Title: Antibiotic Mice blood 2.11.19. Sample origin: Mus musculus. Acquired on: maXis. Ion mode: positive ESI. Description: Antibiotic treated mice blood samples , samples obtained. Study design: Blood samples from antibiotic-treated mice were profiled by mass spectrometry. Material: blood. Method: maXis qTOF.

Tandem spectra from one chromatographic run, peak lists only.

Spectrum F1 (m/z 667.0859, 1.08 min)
MZ: 386.1234, 390.1002, 413.9927, 416.1313, 437.3933, 477.9860, 539.9595, 540.0078, 558.0110, 621.9159, 622.0250, 623.0304
int: 4, 5, 5, 4, 5, 4, 4, 12, 5, 6, 100, 23

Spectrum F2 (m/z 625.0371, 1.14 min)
MZ: 269.9412, 331.9515, 333.9484, 351.9615, 393.9730, 413.9758, 415.9729, 455.9892, 457.9845, 475.9924, 477.9902, 540.0084, 541.0123, 558.0184, 559.0121, 622.0304, 623.0319
int: 1, 2, 1, 1, 4, 2, 3, 2, 1, 3, 6, 15, 3, 5, 1, 100, 29

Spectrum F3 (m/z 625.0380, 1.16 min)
MZ: 269.9370, 289.9443, 290.9266, 329.9590, 331.9574, 351.9567, 352.9440, 393.9730, 413.9777, 415.9720, 455.9869, 457.9834, 475.9938, 477.9875, 478.9956, 540.0050, 541.0112, 558.0146, 559.0098, 622.0283, 623.0312
int: 1, 2, 1, 1, 2, 2, 1, 4, 2, 3, 3, 1, 4, 7, 1, 17, 5, 6, 1, 100, 25

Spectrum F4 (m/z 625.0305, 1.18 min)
MZ: 289.9416, 291.9417, 331.9535, 349.9579, 351.9630, 393.9731, 413.9784, 414.9677, 415.9750, 455.9862, 456.9887, 475.9950, 477.9899, 478.9893, 540.0074, 541.0055, 558.0198, 559.0107, 622.0300, 623.0358
int: 1, 1, 3, 1, 2, 3, 3, 1, 4, 3, 1, 3, 7, 2, 13, 4, 4, 1, 100, 29

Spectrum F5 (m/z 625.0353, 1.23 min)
MZ: 125.9906, 269.9377, 289.9429, 331.9557, 333.9519, 349.9680, 351.9610, 353.9590, 393.9705, 413.9765, 415.9722, 455.9873, 457.9807, 475.9943, 477.9902, 539.9567, 540.0059, 541.0102, 558.0142, 559.0156, 622.0299, 623.0329
int: 1, 1, 1, 1, 1, 1, 1, 1, 4, 3, 2, 3, 1, 2, 8, 1, 15, 3, 5, 1, 100, 27

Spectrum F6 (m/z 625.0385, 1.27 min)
MZ: 289.9428, 331.9548, 351.9603, 353.9533, 393.9666, 395.9697, 413.9755, 415.9707, 455.9861, 457.9810, 475.9934, 477.9872, 540.0051, 541.0020, 558.0168, 559.0193, 622.0270, 623.0311
int: 1, 3, 2, 1, 3, 1, 2, 2, 3, 1, 4, 6, 15, 3, 5, 1, 100, 25

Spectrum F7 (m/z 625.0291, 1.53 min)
MZ: 269.9349, 289.9405, 291.9353, 331.9545, 333.9441, 351.9526, 353.9558, 373.9655, 391.9656, 393.9702, 413.9763, 415.9717, 455.9853, 457.9783, 475.9946, 477.9893, 540.0032, 541.0087, 558.0162, 621.8987, 622.0280, 623.0302
int: 2, 1, 1, 2, 1, 1, 1, 1, 1, 3, 3, 3, 3, 1, 4, 8, 15, 3, 5, 1, 100, 27

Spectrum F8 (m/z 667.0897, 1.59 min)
MZ: 131.0456, 393.9803, 433.1340, 540.0098, 558.0149, 581.7781, 621.9741, 622.0268, 623.0529, 624.0332
int: 5, 6, 5, 11, 7, 6, 20, 100, 17, 8

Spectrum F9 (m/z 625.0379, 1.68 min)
MZ: 269.9414, 289.9457, 309.9537, 331.9533, 351.9555, 352.9519, 373.9652, 393.9692, 413.9789, 415.9675, 455.9897, 457.9772, 475.9947, 477.9890, 478.9900, 540.0047, 541.0099, 558.0164, 559.0194, 622.0284, 623.0308
int: 1, 2, 1, 2, 1, 1, 1, 4, 2, 2, 3, 1, 4, 6, 1, 16, 4, 5, 1, 100, 29

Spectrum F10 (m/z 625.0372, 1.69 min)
MZ: 269.9369, 289.9430, 331.9481, 351.9568, 353.9468, 393.9732, 413.9767, 415.9710, 455.9907, 475.9911, 477.9887, 478.9911, 540.0042, 541.0084, 558.0148, 622.0284, 623.0329
int: 1, 1, 2, 2, 1, 3, 2, 2, 2, 4, 5, 1, 14, 3, 4, 100, 26

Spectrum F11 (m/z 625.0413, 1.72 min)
MZ: 269.9354, 289.9416, 331.9539, 351.9629, 393.9691, 413.9793, 415.9726, 455.9869, 457.9810, 475.9918, 477.9916, 478.9928, 540.0057, 541.0099, 558.0156, 559.0244, 622.0269, 623.0295
int: 1, 1, 3, 1, 3, 2, 3, 3, 1, 4, 7, 1, 19, 4, 4, 1, 100, 28

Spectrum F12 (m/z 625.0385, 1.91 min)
MZ: 289.9464, 331.9532, 333.9454, 351.9608, 393.9724, 413.9749, 415.9744, 455.9857, 457.9848, 475.9933, 477.9883, 540.0060, 541.0087, 558.0182, 559.0305, 622.0306, 623.0349
int: 1, 2, 1, 2, 4, 2, 3, 3, 1, 4, 6, 15, 4, 5, 1, 100, 30

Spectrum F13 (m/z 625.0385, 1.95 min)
MZ: 125.9902, 289.9414, 290.9249, 291.9362, 331.9537, 351.9606, 393.9724, 395.9675, 413.9793, 415.9733, 416.9586, 455.9861, 457.9800, 475.9948, 477.9876, 478.9937, 540.0071, 541.0098, 558.0206, 559.0224, 622.0298, 623.0336
int: 1, 2, 1, 1, 2, 1, 5, 1, 2, 4, 1, 4, 1, 3, 6, 2, 15, 3, 7, 1, 100, 29

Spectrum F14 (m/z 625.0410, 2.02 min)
MZ: 291.9378, 331.9524, 351.9583, 393.9673, 413.9758, 415.9723, 455.9842, 457.9803, 475.9890, 477.9868, 478.9856, 540.0053, 541.0051, 558.0109, 622.0262, 623.0314
int: 1, 2, 1, 3, 2, 2, 3, 1, 3, 6, 1, 13, 4, 5, 100, 30

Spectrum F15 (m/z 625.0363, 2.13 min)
MZ: 125.9925, 289.9417, 329.9588, 331.9547, 333.9440, 393.9693, 395.9701, 413.9768, 415.9725, 455.9845, 457.9878, 475.9933, 477.9881, 478.9886, 540.0043, 541.0083, 558.0136, 559.0168, 621.9165, 622.0287, 623.0311
int: 1, 1, 1, 2, 1, 4, 1, 3, 4, 4, 1, 5, 8, 2, 16, 4, 5, 1, 1, 100, 28

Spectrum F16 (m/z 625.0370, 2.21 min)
MZ: 289.9384, 331.9565, 351.9611, 393.9721, 413.9761, 415.9708, 455.9890, 475.9911, 477.9878, 478.9953, 540.0049, 541.0123, 558.0140, 559.0177, 621.9366, 622.0282, 623.0312
int: 1, 2, 1, 3, 2, 2, 3, 3, 5, 1, 14, 3, 5, 1, 3, 100, 32

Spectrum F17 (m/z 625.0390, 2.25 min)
MZ: 125.9906, 247.9294, 269.9418, 289.9465, 331.9564, 351.9537, 393.9690, 413.9783, 415.9790, 455.9940, 475.9952, 477.9925, 479.0021, 540.0089, 541.0121, 542.0150, 558.0167, 559.0156, 622.0294, 623.0319
int: 1, 1, 1, 2, 3, 2, 4, 2, 3, 3, 4, 7, 1, 17, 4, 1, 6, 1, 100, 27

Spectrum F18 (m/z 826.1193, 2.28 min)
MZ: 118.0669, 146.0573, 188.0712, 205.0963, 416.8268, 621.9537, 622.0280, 623.0380, 624.0256
int: 4, 12, 69, 42, 5, 7, 100, 23, 8

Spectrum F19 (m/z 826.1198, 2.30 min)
MZ: 143.0750, 144.0852, 146.0623, 188.0715, 189.0716, 190.1732, 205.0974, 206.1033, 415.1561, 430.4940, 572.1165, 621.9085, 621.9398, 622.0302, 623.0318, 644.0054
int: 3, 2, 4, 85, 3, 2, 19, 5, 2, 2, 2, 2, 4, 100, 24, 3

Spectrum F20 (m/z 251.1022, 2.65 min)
MZ: 90.0478, 91.0538, 110.0631, 116.0483, 117.0587, 118.0658, 120.0440, 121.0633, 128.0469, 132.0428, 133.0466, 137.0516, 145.0536, 146.0593, 147.0643, 160.0753, 161.0752, 174.0593, 191.0803
int: 4, 4, 6, 5, 5, 6, 24, 4, 19, 23, 8, 6, 45, 100, 11, 77, 9, 15, 4

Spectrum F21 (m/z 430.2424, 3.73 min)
MZ: 84.0413, 84.0841, 95.0835, 99.0335, 102.0898, 115.0418, 121.1042, 123.0986, 123.1181, 128.0872, 144.0621, 159.0649, 160.0702, 161.0664, 173.1334, 201.0967, 216.1239, 217.1265, 218.1312, 241.0887, 312.0872, 342.1496, 351.1158
int: 6, 5, 5, 5, 7, 32, 5, 7, 11, 5, 6, 46, 8, 5, 5, 5, 100, 9, 6, 6, 5, 4, 5

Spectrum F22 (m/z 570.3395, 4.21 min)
MZ: 125.0019, 155.0842, 184.0727, 185.0775, 229.1236, 245.2013, 258.1060, 278.2076, 514.2125, 516.1844, 518.1840, 532.1962, 534.2015, 552.2082, 554.2300
int: 4, 3, 100, 16, 4, 4, 6, 3, 4, 4, 4, 3, 22, 13, 5

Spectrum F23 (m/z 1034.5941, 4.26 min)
MZ: 126.0221, 337.2529, 355.2645, 462.2672, 463.2698, 464.2650, 480.2775, 481.2806, 482.2790, 483.2819, 498.2877, 499.2917, 500.2892, 516.2985, 517.3014, 1031.5896, 1032.5938, 1034.5933
int: 3, 2, 2, 19, 6, 2, 100, 31, 9, 2, 24, 8, 2, 8, 3, 9, 6, 1

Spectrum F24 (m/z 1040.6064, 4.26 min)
MZ: 374.2814, 461.2530, 462.2630, 463.2776, 480.2771, 481.2801, 482.2785, 483.2609, 483.3022, 498.2888, 499.2869, 500.2808, 516.3017, 517.3015, 518.3041, 533.3253, 534.3062, 538.2785, 539.2770, 540.2651, 1013.6130, 1031.5902, 1032.5970, 1033.5938, 1034.6296, 1035.6302, 1036.5497, 1036.6189
int: 2, 2, 16, 7, 100, 31, 7, 2, 3, 29, 16, 3, 40, 7, 6, 9, 2, 15, 4, 3, 2, 79, 41, 26, 6, 3, 4, 2

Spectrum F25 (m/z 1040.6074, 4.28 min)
MZ: 462.2270, 462.2674, 463.2764, 480.1970, 480.2782, 481.2811, 482.2805, 498.2115, 498.2860, 499.2881, 500.2964, 516.2982, 517.3008, 518.3095, 527.2066, 532.2975, 533.3242, 534.3173, 535.3143, 538.2849, 540.2823, 1031.4476, 1031.5928, 1032.5935, 1033.6005, 1033.6909, 1034.5883, 1035.6025
int: 4, 11, 4, 4, 100, 21, 9, 4, 41, 11, 4, 41, 8, 5, 3, 7, 15, 7, 4, 18, 7, 3, 73, 48, 18, 3, 6, 3

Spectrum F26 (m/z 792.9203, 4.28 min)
MZ: 126.0211, 161.1301, 321.2625, 337.2428, 338.2625, 355.2646, 462.2698, 463.2722, 480.1810, 480.2813, 481.2814, 482.2919, 483.2861, 498.2143, 498.2838, 499.3017, 500.2935, 518.3105, 520.2216, 538.2872, 539.2820, 554.2515, 784.3950
int: 12, 5, 3, 4, 3, 3, 27, 11, 4, 100, 22, 11, 3, 3, 14, 6, 3, 3, 3, 8, 5, 3, 2

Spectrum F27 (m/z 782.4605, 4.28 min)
MZ: 126.0241, 302.1283, 315.0746, 337.2553, 355.2584, 368.1653, 450.2644, 462.1817, 462.2656, 463.2293, 463.2688, 480.2747, 481.2782, 482.2756, 484.2666, 496.2718, 498.2870, 499.2876, 514.2829, 516.2928, 517.3004, 520.2846, 521.2552, 533.3252, 534.3329, 535.3337, 538.2753, 539.2927
int: 4, 1, 2, 3, 6, 1, 3, 1, 18, 1, 6, 100, 34, 13, 2, 2, 27, 9, 2, 14, 8, 1, 2, 7, 2, 1, 22, 3

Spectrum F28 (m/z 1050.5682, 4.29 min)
MZ: 191.1079, 462.2782, 463.2740, 480.2783, 481.2775, 482.2613, 482.2933, 496.2797, 498.2896, 499.3010, 500.2662, 514.2919, 516.2364, 516.2987, 517.3066, 518.2881, 519.3156, 532.2932, 533.3210, 534.3271, 538.2849, 549.3017, 792.9352, 999.5392, 1031.5837, 1032.6075, 1033.6163, 1034.6035
int: 4, 14, 5, 100, 32, 6, 7, 8, 35, 10, 4, 6, 4, 54, 11, 5, 4, 15, 14, 7, 20, 4, 6, 5, 44, 18, 18, 8

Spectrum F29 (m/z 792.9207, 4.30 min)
MZ: 126.0221, 209.1441, 337.2503, 342.1758, 355.2509, 462.2083, 462.2596, 463.2649, 464.2350, 480.2749, 481.2291, 481.2755, 482.2721, 483.2712, 498.2892, 499.2481, 499.2835, 516.2953, 533.3290, 538.2154, 538.2789, 540.2769, 668.2988, 766.8904
int: 9, 3, 4, 2, 5, 3, 34, 8, 2, 100, 4, 31, 8, 3, 12, 3, 10, 4, 3, 4, 7, 5, 2, 2

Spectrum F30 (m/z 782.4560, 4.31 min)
MZ: 462.2672, 463.2640, 464.2596, 464.2920, 478.2473, 480.2780, 481.2831, 482.2801, 483.2852, 496.2692, 498.2890, 499.2852, 500.3008, 501.2824, 514.2933, 516.3029, 517.3106, 518.2924, 518.3188, 533.3168, 534.3192, 535.3273, 536.2812, 538.1963, 538.2819, 539.2859, 540.2748, 554.2408
int: 21, 6, 5, 3, 3, 100, 22, 9, 2, 2, 38, 10, 3, 3, 4, 30, 6, 2, 3, 11, 6, 2, 3, 2, 19, 8, 2, 2

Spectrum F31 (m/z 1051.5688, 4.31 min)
MZ: 462.2695, 463.2652, 478.2013, 480.2013, 480.2759, 481.2777, 482.2860, 498.2855, 499.2923, 500.2684, 516.2960, 517.2910, 518.3049, 532.2810, 533.3280, 534.3219, 538.2199, 538.2822, 539.2853, 785.9184, 1029.5566, 1031.5919, 1032.5059, 1032.5917, 1033.4583, 1033.5922, 1034.5916, 1035.6074
int: 7, 4, 4, 6, 100, 24, 15, 44, 8, 4, 41, 9, 8, 8, 23, 7, 4, 43, 12, 4, 5, 67, 5, 52, 4, 25, 22, 5

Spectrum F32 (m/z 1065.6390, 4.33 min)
MZ: 462.2686, 480.2699, 481.2830, 496.2819, 498.2311, 498.2907, 499.3086, 514.2840, 515.3049, 516.2988, 518.3148, 532.3013, 533.3249, 534.3187, 536.2623, 538.2760, 539.2935, 768.7275, 804.8969, 809.4012, 821.3848, 997.4901, 1015.4772, 1029.5646, 1030.5754, 1031.6072, 1032.5787, 1049.5027
int: 23, 100, 39, 14, 8, 33, 13, 20, 13, 34, 7, 7, 18, 9, 11, 32, 11, 7, 6, 6, 9, 9, 7, 6, 7, 23, 20, 7

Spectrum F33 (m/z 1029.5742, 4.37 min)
MZ: 126.0211, 163.1120, 273.1124, 335.2315, 353.2448, 354.2568, 460.2508, 462.2676, 463.2658, 464.2477, 478.2652, 479.2622, 480.2014, 480.2790, 481.2776, 482.3009, 496.2742, 497.2729, 498.2835, 499.2971, 500.2982, 514.2782, 515.2366, 515.2856, 516.2935, 1011.5693, 1012.5759, 1017.8654
int: 8, 2, 2, 2, 3, 2, 2, 17, 5, 2, 17, 4, 2, 43, 14, 4, 100, 31, 24, 4, 3, 12, 2, 4, 5, 3, 2, 2

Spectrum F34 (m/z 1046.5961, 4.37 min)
MZ: 105.9567, 126.0197, 181.0682, 187.1450, 255.2105, 462.2678, 478.2620, 479.2701, 480.2793, 481.2840, 482.2903, 496.2747, 497.2788, 498.2768, 514.2783, 515.2814, 516.2957, 531.2753, 531.3053, 532.3131, 536.2054, 536.2617, 538.2698, 802.4180, 923.8586, 1011.4426, 1029.6122, 1031.5878
int: 7, 6, 6, 8, 6, 8, 16, 7, 69, 15, 6, 100, 19, 27, 36, 12, 7, 10, 25, 8, 7, 36, 18, 6, 7, 6, 6, 8

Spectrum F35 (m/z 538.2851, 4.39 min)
MZ: 85.0798, 126.0211, 148.0040, 148.0463, 149.0060, 159.1043, 165.0165, 173.1366, 185.0737, 185.1267, 211.1502, 284.1109, 310.2556, 360.1294, 392.1741, 393.2388, 395.2423, 411.2578, 412.2678, 414.2803, 418.2985, 484.2071, 485.2640, 502.2586, 503.2646, 518.2283, 520.2722, 521.2931
int: 5, 6, 100, 6, 11, 5, 7, 5, 6, 8, 6, 6, 6, 6, 6, 9, 10, 18, 9, 6, 6, 7, 7, 14, 10, 6, 16, 6

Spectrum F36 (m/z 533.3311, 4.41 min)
MZ: 126.0240, 147.1170, 148.0064, 159.1216, 161.1309, 163.1128, 173.1339, 177.1309, 187.1500, 199.1476, 208.0642, 211.1510, 213.1657, 223.1505, 243.1788, 335.2399, 336.2318, 337.2564, 338.2572, 353.2497, 354.2533, 355.2682, 371.2650, 393.2379, 462.2632, 463.2839, 480.2786, 496.2745
int: 100, 19, 39, 22, 9, 11, 10, 11, 8, 8, 20, 9, 8, 13, 8, 19, 12, 25, 10, 17, 13, 11, 13, 8, 15, 8, 15, 11

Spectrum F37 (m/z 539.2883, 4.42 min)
MZ: 115.0538, 148.0042, 150.0053, 153.0739, 166.0544, 211.1101, 250.1458, 353.2300, 393.2498, 395.2600, 410.2915, 411.2585, 413.2855, 437.2410, 502.2595, 503.2551, 518.2621, 520.2770
int: 6, 100, 4, 5, 4, 4, 4, 4, 5, 17, 7, 11, 5, 6, 10, 4, 9, 5

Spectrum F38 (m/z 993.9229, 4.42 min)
MZ: 240.1284, 273.1170, 460.2474, 478.2597, 480.2588, 480.2927, 494.2331, 496.1673, 496.2787, 497.2812, 498.2799, 499.2809, 500.2953, 520.2847, 533.3157, 600.3474, 918.3035, 955.5479, 976.6194, 991.5388, 991.5779
int: 5, 6, 6, 13, 5, 8, 8, 5, 100, 35, 17, 6, 7, 6, 5, 5, 6, 5, 5, 7, 10

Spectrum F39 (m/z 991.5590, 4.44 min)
MZ: 86.0993, 101.0665, 115.0882, 129.1042, 147.0788, 254.1556, 272.1714, 273.1287, 324.1736, 344.1898, 345.2200, 358.1742, 371.2742, 373.2701, 460.2554, 461.2694, 478.1897, 478.2680, 479.2576, 480.2798, 496.2799, 497.2775, 498.2857, 499.2741, 578.7487, 608.3086, 628.3751, 989.0227
int: 10, 6, 6, 6, 7, 6, 7, 7, 6, 6, 6, 6, 6, 7, 19, 7, 7, 31, 11, 17, 100, 33, 18, 9, 7, 7, 13, 8

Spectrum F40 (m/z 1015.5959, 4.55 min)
MZ: 227.1403, 319.2425, 337.2517, 338.2534, 460.2485, 461.2548, 462.2683, 463.2715, 464.2791, 465.2868, 478.2618, 479.2634, 480.2787, 481.2323, 481.2809, 482.2783, 496.2795, 498.1690, 498.2881, 499.2898, 500.2971, 501.2839, 514.2848, 515.2933, 516.2996, 517.3028, 518.3154, 1015.5965
int: 2, 3, 11, 3, 4, 2, 100, 26, 18, 5, 7, 4, 88, 3, 26, 8, 5, 2, 68, 21, 9, 2, 7, 2, 39, 11, 3, 5

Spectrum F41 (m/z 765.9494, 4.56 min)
MZ: 319.2407, 337.2517, 338.2517, 460.2469, 462.1741, 462.2659, 463.2715, 464.2726, 465.2709, 466.2833, 478.2653, 480.2770, 481.2004, 481.2813, 482.2824, 483.2961, 484.2887, 496.2792, 498.2881, 499.2909, 500.2907, 501.2956, 514.2866, 516.2361, 516.2994, 517.3025, 518.2756, 518.3106
int: 2, 12, 2, 3, 2, 100, 30, 18, 4, 2, 1, 74, 2, 19, 11, 2, 2, 3, 73, 20, 8, 1, 3, 2, 40, 16, 2, 4

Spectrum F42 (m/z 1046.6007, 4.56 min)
MZ: 337.2522, 462.2708, 463.2727, 464.2733, 465.2627, 480.2192, 480.2812, 481.2823, 482.2773, 498.2328, 498.2905, 499.2896, 500.2923, 516.3028, 517.3044, 518.3053, 533.3273, 534.3168, 538.2374, 538.2786, 539.3018, 997.5084, 1013.5665, 1015.6054, 1031.5907, 1032.5867, 1033.6146, 1034.5839
int: 5, 63, 18, 7, 4, 4, 75, 16, 6, 6, 100, 21, 10, 74, 20, 10, 12, 5, 4, 17, 6, 4, 3, 4, 34, 21, 8, 5

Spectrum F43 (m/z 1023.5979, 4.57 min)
MZ: 462.2643, 463.2778, 464.2832, 480.2774, 481.2819, 482.2672, 483.3120, 498.2878, 499.2961, 500.2950, 501.2967, 516.2006, 516.2971, 517.3079, 518.2991, 519.3001, 520.3077, 533.3232, 999.6251, 1013.5775, 1014.5678, 1015.4214, 1015.4976, 1015.6028, 1016.5978, 1017.0466, 1017.5998, 1018.6006
int: 31, 5, 5, 40, 15, 3, 3, 73, 20, 14, 3, 3, 100, 35, 11, 6, 2, 4, 3, 4, 2, 2, 3, 42, 28, 2, 13, 6

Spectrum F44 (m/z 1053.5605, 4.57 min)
MZ: 462.2215, 462.2686, 463.2744, 464.2844, 465.2708, 480.2794, 481.2843, 482.2892, 498.2891, 499.2935, 500.2981, 516.2406, 516.3013, 517.3052, 518.2999, 520.2755, 533.3381, 534.3389, 536.3051, 538.2822, 539.2912, 1031.5819, 1032.6097, 1033.5100, 1033.5968, 1034.6202, 1035.5219, 1051.5261
int: 11, 100, 32, 5, 9, 74, 31, 8, 74, 35, 17, 7, 66, 46, 5, 8, 14, 7, 6, 34, 16, 14, 20, 7, 14, 6, 7, 8

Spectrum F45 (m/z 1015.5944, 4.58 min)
MZ: 129.0979, 203.1414, 213.1686, 320.2498, 337.2044, 337.2545, 338.2520, 345.1311, 462.1935, 462.2657, 463.2689, 464.2736, 465.2815, 479.2704, 480.1851, 480.2748, 481.2812, 482.2810, 496.2681, 498.2049, 498.2854, 499.2863, 500.2848, 516.2304, 516.2957, 517.2993, 518.2833, 1015.5826
int: 1, 1, 2, 1, 1, 12, 2, 1, 3, 100, 31, 17, 4, 1, 2, 81, 22, 9, 2, 2, 65, 17, 5, 2, 27, 12, 3, 4

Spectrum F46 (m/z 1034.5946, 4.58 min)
MZ: 337.2536, 338.2547, 462.2681, 463.2713, 464.2680, 465.2697, 480.2787, 481.2812, 482.2815, 483.2816, 498.2895, 499.2926, 500.2925, 501.2918, 516.2999, 517.3029, 518.3024, 519.2964, 1013.5789, 1014.5821, 1015.5897, 1031.5918, 1032.5948, 1034.5964
int: 7, 2, 100, 34, 9, 2, 93, 32, 10, 2, 100, 30, 10, 2, 54, 17, 6, 1, 3, 3, 1, 33, 21, 4

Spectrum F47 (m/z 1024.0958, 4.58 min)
MZ: 337.2562, 462.2669, 464.2830, 480.2768, 481.2781, 482.2781, 496.2748, 498.2862, 499.2149, 499.2971, 500.3008, 501.2591, 501.2966, 515.2905, 516.2990, 517.2209, 517.3008, 518.3001, 533.3376, 999.6512, 1015.6050, 1016.5229, 1016.6038, 1017.6049, 1018.6259
int: 4, 26, 4, 38, 7, 4, 4, 86, 3, 28, 8, 2, 4, 2, 100, 3, 27, 18, 3, 2, 29, 3, 25, 8, 7

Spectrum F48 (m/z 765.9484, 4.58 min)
MZ: 121.0974, 250.1349, 337.2513, 338.2604, 342.1787, 354.1704, 462.1767, 462.2653, 463.1843, 463.2713, 464.2820, 465.2609, 465.2829, 478.2611, 480.2770, 481.2794, 482.2636, 483.2054, 483.2903, 497.2623, 498.2882, 499.2096, 499.2909, 500.2935, 501.2683, 516.2984, 517.3053, 518.2999
int: 2, 2, 9, 1, 2, 4, 4, 100, 2, 34, 20, 4, 4, 1, 54, 18, 5, 2, 3, 2, 66, 2, 21, 10, 3, 31, 13, 3

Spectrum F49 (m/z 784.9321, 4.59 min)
MZ: 175.0281, 336.2465, 337.2518, 338.2329, 356.0694, 413.2693, 447.3032, 462.1966, 462.2669, 463.2726, 464.2856, 480.2827, 481.2929, 482.2931, 498.2902, 499.2920, 500.2918, 516.3057, 517.3044, 518.3150, 520.2815, 533.3306, 537.2656, 538.2823, 539.2872, 540.2871
int: 4, 4, 19, 4, 4, 6, 5, 5, 65, 24, 10, 67, 11, 10, 33, 19, 14, 27, 14, 11, 5, 5, 6, 100, 37, 10

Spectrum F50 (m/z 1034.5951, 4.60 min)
MZ: 337.2526, 338.2564, 462.2675, 463.2720, 464.2695, 465.2698, 480.2774, 481.2805, 482.2785, 483.2822, 498.2881, 499.2921, 500.2906, 501.2910, 516.2977, 517.3014, 518.3032, 1013.5782, 1014.5798, 1031.5923, 1032.5950, 1034.5995
int: 7, 2, 100, 31, 10, 2, 88, 27, 8, 2, 88, 29, 9, 2, 41, 14, 5, 3, 1, 23, 15, 3

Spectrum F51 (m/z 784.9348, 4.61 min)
MZ: 337.2493, 365.1489, 414.2580, 462.2698, 463.2202, 463.2703, 464.2723, 465.2739, 480.2823, 481.2846, 482.2850, 498.2882, 499.2873, 500.2775, 502.2471, 516.2967, 517.3074, 520.2665, 529.2739, 538.2835, 539.2863, 540.3210
int: 15, 6, 5, 63, 6, 41, 6, 5, 61, 26, 5, 63, 19, 6, 9, 53, 10, 9, 5, 100, 28, 6
